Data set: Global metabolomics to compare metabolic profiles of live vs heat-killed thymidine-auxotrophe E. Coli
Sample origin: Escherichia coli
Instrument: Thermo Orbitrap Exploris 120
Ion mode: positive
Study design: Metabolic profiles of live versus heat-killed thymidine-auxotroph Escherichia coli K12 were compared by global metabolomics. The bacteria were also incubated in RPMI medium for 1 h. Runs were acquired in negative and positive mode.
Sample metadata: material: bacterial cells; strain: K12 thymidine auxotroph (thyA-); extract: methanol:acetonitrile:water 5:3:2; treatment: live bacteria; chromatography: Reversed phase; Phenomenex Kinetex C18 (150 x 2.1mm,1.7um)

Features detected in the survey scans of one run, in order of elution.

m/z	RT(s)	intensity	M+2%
659.482	133	9.8e4	-
193.122	133	9.6e4	-
312.113	133	9.2e4	-
762.503	133	5.4e4	-
149.060	133	4.6e4	-
736.631	133	4.4e4	-
80.723	133	3.5e4	-
676.492	133	4.2e5	10
706.529	133	3.3e5	-
201.185	133	1.0e5	-
327.271	133	5.3e4	-
806.446	133	4.7e4	-
182.009	133	4.1e4	-
727.639	133	4.0e4	-
401.238	133	3.7e4	-
372.347	133	3.4e4	-
661.959	133	3.3e4	-
618.349	133	7.6e5	8
718.539	133	5.8e5	-
466.293	133	5.4e5	-
646.380	133	1.5e5	-
488.275	133	1.4e5	-
745.558	133	8.2e4	-
690.507	133	7.3e4	-
323.123	133	7.0e4	-
738.637	133	6.4e4	-
452.322	133	5.6e4	-
752.520	133	5.6e4	-
755.663	133	5.5e4	-
279.159	133	4.8e4	-
510.257	133	4.5e4	-
69.256	133	4.4e4	-
199.169	133	3.5e4	-
639.278	133	3.4e4	-
68.706	133	3.4e4	-
200.201	133	3.2e4	-
149.023	133	3.2e4	-
730.539	134	2.3e5	-
78.281	134	1.6e5	-
698.473	134	1.2e5	-
741.524	134	6.8e4	-
399.358	134	5.6e4	-
742.651	134	5.1e4	-
175.098	134	5.0e4	-
90.008	134	4.0e4	-
291.193	134	3.0e4	-
636.374	134	2.9e4	-
748.487	134	3.0e5	-
281.295	134	1.5e5	-
637.469	134	1.4e5	-
78.392	134	6.3e4	-
693.527	134	6.2e4	-
707.532	134	6.1e4	-
639.946	134	4.4e4	-
186.185	134	4.4e4	-
238.217	134	1.1e5	-
384.329	134	6.9e4	-
425.356	134	5.3e4	-
714.505	134	4.0e4	-
763.342	134	3.1e4	-
691.511	134	3.5e4	-
354.285	135	9.4e4	-
251.128	135	4.1e4	-
757.669	135	3.5e4	-
603.315	135	3.3e4	-
753.524	135	3.3e4	-
610.184	135	7.0e4	-
638.471	135	5.4e4	-
99.014	135	4.6e4	-
68.994	135	3.4e4	-
563.504	135	3.5e4	-
282.298	135	3.2e4	-
740.521	136	1.5e5	-
327.214	136	5.4e4	-
720.456	136	4.7e4	-
101.509	136	2.9e4	-
333.146	136	1.5e5	-
112.520	136	1.5e5	-
272.222	136	1.0e5	-
319.224	136	7.8e4	-
618.435	136	4.5e4	-
96.056	136	3.1e4	-
311.164	136	1.2e5	-
616.459	136	5.2e4	-
345.167	136	4.9e4	-
615.456	136	1.6e5	-
209.154	136	9.2e4	-
197.154	136	6.3e4	-
617.933	137	6.5e4	-
816.474	137	6.3e4	-
380.724	137	5.2e4	-
235.166	137	3.2e4	-
102.128	137	6.3e5	-
625.335	137	3.0e5	-
457.277	137	4.5e4	-
200.201	137	4.4e4	-
99.014	137	4.4e4	-
648.411	137	4.3e4	-
321.264	137	4.1e4	-
390.284	137	3.7e4	-
693.615	137	3.7e4	-
183.160	137	3.4e4	-
243.136	137	2.7e5	-
294.264	137	7.1e4	-
338.290	137	6.8e4	-
618.364	137	5.9e4	-
343.245	137	5.8e4	-
277.910	137	3.1e4	-
382.317	137	3.0e4	-
299.219	137	1.1e5	-
623.319	137	1.0e5	-
277.237	137	6.5e4	-
696.270	137	4.5e4	-
312.230	137	3.3e4	-
267.172	138	3.7e5	-
620.380	138	2.4e5	-
289.154	138	9.3e4	-
241.177	138	5.9e4	-
702.214	138	3.9e5	36
235.169	138	2.1e5	-
823.409	138	2.0e5	14
818.454	138	1.9e5	-
707.169	138	1.2e5	45
219.195	138	8.5e4	-
623.356	138	5.5e4	-
731.246	138	3.1e4	-
593.442	138	2.0e5	-
114.103	138	9.3e4	-
175.098	138	8.3e4	-
202.109	138	7.8e4	-
249.185	138	5.4e4	-
164.118	138	4.8e4	-
80.948	138	4.6e4	-
367.107	138	4.6e4	-
524.272	138	3.3e4	-
247.167	138	3.1e4	-
139.123	138	3.1e4	-
126.066	138	3.0e4	-
128.118	138	5.1e5	-
480.309	138	2.4e5	-
167.129	138	2.2e5	-
155.129	138	1.7e5	-
169.145	138	1.3e5	-
113.107	138	1.2e5	-
179.129	138	1.2e5	-
154.134	138	8.5e4	-
125.107	138	7.7e4	-
595.920	138	6.7e4	-
635.489	138	6.3e4	-
119.082	138	4.9e4	-
183.124	138	4.6e4	-
210.171	138	3.6e4	-
195.160	138	3.6e4	-
72.081	138	3.2e4	-
216.124	138	3.2e4	-
221.151	138	3.1e4	-
763.506	138	2.9e4	-
502.291	139	8.1e4	-
730.245	139	6.4e4	-
204.138	139	5.9e4	-
100.014	139	3.5e4	-
750.493	139	3.4e4	-
242.284	139	3.3e4	-
758.570	139	3.1e4	-
454.293	139	4.4e5	-
537.210	139	4.2e5	-
532.254	139	7.9e4	-
183.988	139	3.6e4	-
330.264	139	3.3e4	-
476.275	139	1.3e5	-
335.219	139	1.2e5	-
235.169	139	8.3e4	-
498.257	139	6.7e4	-
90.008	139	3.3e4	-
211.946	139	3.1e4	-
365.136	140	2.3e5	-
703.511	140	2.0e5	-
162.104	140	1.2e5	-
163.075	140	3.4e4	-
343.154	140	3.2e4	-
128.118	140	5.3e5	-
99.056	140	5.2e5	-
87.092	140	2.8e5	-
115.050	140	1.4e5	-
609.340	140	8.6e4	-
604.385	140	6.6e4	-
84.064	140	3.3e4	-
130.134	140	3.1e4	-
100.063	140	3.0e4	-
289.237	140	1.3e5	-
145.122	140	7.1e4	-
130.098	140	3.8e4	-
334.295	140	3.3e4	-
571.429	140	2.0e5	-
444.309	140	1.7e5	-
312.326	140	1.6e5	-
311.219	140	9.8e4	-
573.907	140	8.4e4	-
183.988	140	3.8e4	-
666.604	140	3.1e4	-
221.154	141	9.5e4	-
383.204	141	4.5e4	-
111.023	141	3.9e4	-
133.033	141	3.8e4	-
215.983	141	3.1e4	-
175.098	141	7.3e4	-
753.524	141	3.1e4	-
171.160	141	3.1e4	-
126.066	141	2.9e4	-
257.168	141	2.9e4	-
702.507	141	4.8e5	-
746.471	141	6.7e4	-
447.347	141	4.7e4	-
695.414	141	4.4e4	-
635.991	141	4.4e4	-
169.108	141	4.2e4	-
400.306	141	4.2e4	-
884.462	141	3.9e4	-
208.119	141	3.6e4	-
220.119	141	3.5e4	-
158.092	141	3.4e4	-
405.261	141	3.3e4	-
168.113	141	3.1e4	-
524.272	141	3.0e4	-
691.511	141	2.9e4	-
430.389	141	2.7e5	-
724.489	141	1.5e5	-
729.253	141	7.1e4	-
361.235	141	6.1e4	-
356.280	141	4.5e4	-
939.596	141	4.1e4	-
618.420	141	2.9e4	-
620.898	142	3.3e4	-
158.964	142	5.5e5	-
551.894	142	9.5e4	-
206.167	142	4.3e4	-
279.159	143	3.5e5	-
549.416	143	2.1e5	-
149.023	143	1.4e5	-
195.123	143	3.8e4	-
205.086	143	3.4e4	-
308.280	143	1.2e5	-
291.253	143	8.1e4	-
352.306	143	4.7e4	-
357.261	143	4.5e4	-
747.475	143	3.1e4	-
396.332	143	3.0e4	-
313.235	143	1.6e5	-
175.098	143	8.5e4	-
229.120	143	5.1e4	-
269.208	143	5.0e4	-
339.208	143	4.6e4	-
320.256	143	3.7e4	-
101.509	143	3.1e4	-
467.102	143	4.0e4	-
360.362	144	4.7e4	-
116.082	144	3.6e4	-
528.406	144	4.5e4	-
321.166	144	3.8e4	-
383.363	144	3.2e4	-
112.520	144	1.4e5	-
112.112	144	2.9e4	-
158.964	145	6.6e5	-
527.403	145	1.8e5	-
525.427	145	3.1e4	-
744.593	145	7.6e4	-
529.881	145	6.8e4	-
696.270	145	5.4e4	-
108.056	145	4.0e4	-
129.122	145	3.5e4	-
100.059	145	3.0e4	-
674.288	145	2.9e4	-
87.092	145	2.6e5	-
321.315	145	7.2e4	-
440.869	145	3.9e4	-
438.267	145	3.5e4	-
298.882	145	3.2e4	-
158.092	145	3.2e4	-
195.174	145	2.9e4	-
304.894	146	1.1e5	-
98.071	146	7.8e4	-
675.676	146	6.4e4	-
85.040	146	4.6e4	-
100.063	146	4.3e4	-
84.586	146	4.2e4	-
72.081	146	4.1e4	-
127.106	146	4.0e4	-
96.056	146	3.7e4	-
90.008	146	3.6e4	-
817.478	146	3.2e4	-
696.590	146	2.9e4	-
647.442	146	2.9e4	-
101.035	146	2.5e5	-
766.536	146	5.6e4	-
372.882	146	5.1e4	-
133.033	146	4.1e4	-
82.048	146	3.5e4	-
135.079	146	3.5e4	-
79.029	146	3.1e4	-
113.519	146	3.1e4	-
168.113	146	2.9e4	-
110.522	146	1.6e5	-
505.390	146	1.5e5	-
159.969	146	6.6e4	-
99.014	146	4.4e4	-
192.138	146	4.1e4	-
722.505	146	3.6e4	-
507.867	146	7.5e4	-
717.455	146	7.4e4	-
678.480	146	4.0e4	-
763.505	146	3.0e4	-
242.925	147	5.5e4	-
209.946	147	5.4e4	-
294.866	147	4.6e4	-
691.573	147	4.1e4	-
237.661	147	3.5e4	-
425.215	147	2.1e5	-
666.604	147	3.0e4	-
505.891	147	8.8e4	-
590.427	147	7.0e4	-
634.453	147	6.4e4	-
165.077	147	5.3e4	-
662.476	147	3.9e4	-
694.583	147	3.4e4	-
469.329	147	3.3e4	-
197.103	147	3.2e4	-
175.098	147	9.3e4	-
218.140	147	5.1e4	-
174.090	147	3.5e4	-
247.167	147	3.4e4	-
689.566	147	3.2e4	-
448.291	147	3.2e4	-
97.076	148	4.6e5	-
138.103	148	2.0e5	-
114.103	148	9.7e4	-
546.400	148	6.1e4	-
76.039	148	5.8e4	-
121.064	148	4.5e4	-
96.068	148	4.3e4	-
134.071	148	4.1e4	-
117.066	148	3.7e4	-
222.171	148	3.2e4	-
216.125	148	4.8e4	-
243.135	148	4.3e4	-
215.104	148	3.4e4	-
220.119	148	3.2e4	-
166.117	148	3.2e4	-
162.103	148	2.9e4	-
284.331	148	1.3e5	-
502.374	148	6.8e4	-
458.347	148	5.7e4	-
100.014	148	2.9e4	-
206.104	148	3.2e4	-
507.272	149	6.8e5	7
502.317	149	3.6e5	-
553.328	149	1.3e5	-
483.377	149	7.0e4	-
419.277	149	5.2e4	-
414.321	149	5.0e4	-
523.246	149	5.0e4	-
485.854	149	5.0e4	-
195.160	149	3.7e4	-
463.303	149	3.6e4	-
183.160	149	3.1e4	-
345.898	149	3.0e4	-
530.348	149	4.4e5	-
485.290	149	1.4e5	-
647.392	149	3.1e4	-
221.151	149	3.1e4	-
190.135	149	1.4e5	-
375.251	149	6.5e4	-
370.295	149	6.4e4	-
697.592	149	5.0e4	-
642.437	149	4.4e4	-
285.334	149	4.1e4	-
100.014	150	3.1e4	-
676.462	150	3.1e4	-
159.969	150	3.5e4	-
678.940	150	2.9e4	-
337.144	150	1.1e5	-
359.125	150	6.4e4	-
322.295	150	6.4e4	-
693.580	150	6.1e4	-
305.269	150	5.2e4	-
485.113	150	1.8e5	-
463.131	150	1.7e5	24
480.157	150	1.1e5	-
327.251	150	9.0e4	-
445.120	150	6.5e4	-
133.033	150	4.4e4	-
371.101	150	4.3e4	-
210.171	150	3.7e4	-
297.082	150	2.9e4	-
751.440	151	2.5e5	-
746.487	151	1.1e5	-
140.082	151	4.0e5	-
175.098	151	9.7e4	-
135.079	151	5.2e4	-
177.077	151	4.5e4	-
193.108	151	3.4e4	-
